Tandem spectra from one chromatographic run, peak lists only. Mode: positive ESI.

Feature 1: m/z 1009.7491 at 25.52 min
727.494 (1), 728.497 (1), 799.515 (1), 1009.749 (100)

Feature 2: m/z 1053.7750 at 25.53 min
771.520 (3), 772.524 (1), 843.540 (1), 844.546 (1), 1053.774 (100)

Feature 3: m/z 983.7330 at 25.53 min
981.700 (2), 983.733 (100)

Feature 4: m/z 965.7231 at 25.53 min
965.722 (100)

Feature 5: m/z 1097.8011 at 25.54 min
815.548 (4), 816.550 (2), 1097.802 (100)

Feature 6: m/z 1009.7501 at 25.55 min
727.494 (1), 728.501 (1), 799.515 (1), 1009.749 (100)

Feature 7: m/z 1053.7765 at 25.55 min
771.521 (3), 772.525 (2), 843.539 (1), 857.557 (1), 1053.775 (100)

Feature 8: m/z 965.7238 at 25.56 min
683.467 (1), 965.724 (100)

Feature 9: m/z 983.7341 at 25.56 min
309.279 (1), 727.494 (1), 981.695 (2), 983.733 (100)

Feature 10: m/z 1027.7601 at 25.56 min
1025.723 (8), 1027.760 (100)

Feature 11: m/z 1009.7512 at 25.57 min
727.493 (2), 728.499 (1), 799.515 (1), 800.517 (1), 813.531 (1), 1009.750 (100)

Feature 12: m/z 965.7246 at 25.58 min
683.470 (1), 755.490 (1), 965.725 (100)

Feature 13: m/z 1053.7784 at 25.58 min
771.520 (3), 772.525 (2), 843.544 (1), 844.551 (1), 857.560 (1), 858.560 (1), 1053.777 (100)

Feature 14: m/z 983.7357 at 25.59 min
701.479 (1), 981.698 (4), 983.735 (100)

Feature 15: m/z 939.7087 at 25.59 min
939.709 (100)

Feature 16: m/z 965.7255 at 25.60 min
683.469 (1), 755.491 (1), 965.724 (100)

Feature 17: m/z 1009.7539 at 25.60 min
727.496 (2), 728.499 (1), 799.516 (1), 800.519 (1), 813.530 (1), 1009.749 (100)

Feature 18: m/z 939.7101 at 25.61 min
309.279 (1), 939.709 (100)

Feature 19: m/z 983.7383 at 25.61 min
763.555 (3), 764.553 (1), 981.700 (7), 983.734 (100)

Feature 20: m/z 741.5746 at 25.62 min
459.320 (3), 604.422 (2), 741.575 (100)

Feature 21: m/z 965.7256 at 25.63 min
683.469 (1), 684.471 (1), 755.488 (1), 965.724 (100)

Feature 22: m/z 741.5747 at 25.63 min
459.319 (2), 724.551 (1), 741.575 (100)

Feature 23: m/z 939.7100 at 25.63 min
309.279 (1), 657.454 (1), 763.556 (1), 937.673 (1), 939.710 (100)

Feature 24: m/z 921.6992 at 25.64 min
639.446 (1), 921.699 (100)

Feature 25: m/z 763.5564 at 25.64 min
62.981 (3), 104.008 (4), 173.030 (3), 191.040 (4), 481.300 (6), 763.556 (100)

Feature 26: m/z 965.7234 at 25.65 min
683.468 (1), 965.724 (100)

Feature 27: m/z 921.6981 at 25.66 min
639.444 (1), 711.463 (1), 921.698 (100)

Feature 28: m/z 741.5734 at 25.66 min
123.052 (1), 124.036 (1), 151.048 (1), 152.031 (1), 459.319 (2), 460.323 (1), 724.547 (1), 725.550 (1), 741.573 (100)

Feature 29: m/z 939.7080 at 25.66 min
937.671 (4), 939.708 (100)

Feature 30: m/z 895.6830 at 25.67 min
763.553 (1), 895.682 (100)

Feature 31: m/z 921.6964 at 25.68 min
639.440 (1), 921.697 (100)

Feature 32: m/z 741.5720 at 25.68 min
123.053 (1), 151.047 (1), 169.059 (1), 459.318 (2), 460.320 (1), 724.547 (1), 725.550 (1), 741.573 (100)

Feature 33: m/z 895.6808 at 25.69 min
309.277 (1), 763.557 (1), 895.682 (100)

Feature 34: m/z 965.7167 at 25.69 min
683.468 (1), 965.723 (100)

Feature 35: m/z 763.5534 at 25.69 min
62.981 (2), 104.008 (3), 173.030 (4), 174.014 (2), 191.040 (5), 481.300 (7), 482.303 (2), 763.555 (100)

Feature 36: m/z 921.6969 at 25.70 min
639.442 (1), 711.462 (1), 921.698 (100)

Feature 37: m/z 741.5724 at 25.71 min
123.053 (1), 151.048 (1), 152.031 (1), 459.319 (2), 613.511 (1), 724.548 (1), 725.550 (1), 741.573 (100)

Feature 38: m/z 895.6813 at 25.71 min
613.424 (1), 763.555 (1), 895.682 (100)

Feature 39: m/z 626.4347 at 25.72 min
626.435 (100)

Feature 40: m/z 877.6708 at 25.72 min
877.671 (100)

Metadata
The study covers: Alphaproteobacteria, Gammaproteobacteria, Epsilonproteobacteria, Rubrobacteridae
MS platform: maXis
Study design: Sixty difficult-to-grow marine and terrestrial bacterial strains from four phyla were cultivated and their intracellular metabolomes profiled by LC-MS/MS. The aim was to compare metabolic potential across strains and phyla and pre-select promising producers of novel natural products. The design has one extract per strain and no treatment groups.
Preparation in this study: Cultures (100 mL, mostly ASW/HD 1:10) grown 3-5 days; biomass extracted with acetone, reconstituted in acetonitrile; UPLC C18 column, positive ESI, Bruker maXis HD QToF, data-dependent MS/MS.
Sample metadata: method: C18 reversed phase, positive ESI, maXis QToF; material: bacterial cells; extract: acetone extract of biomass
Dataset: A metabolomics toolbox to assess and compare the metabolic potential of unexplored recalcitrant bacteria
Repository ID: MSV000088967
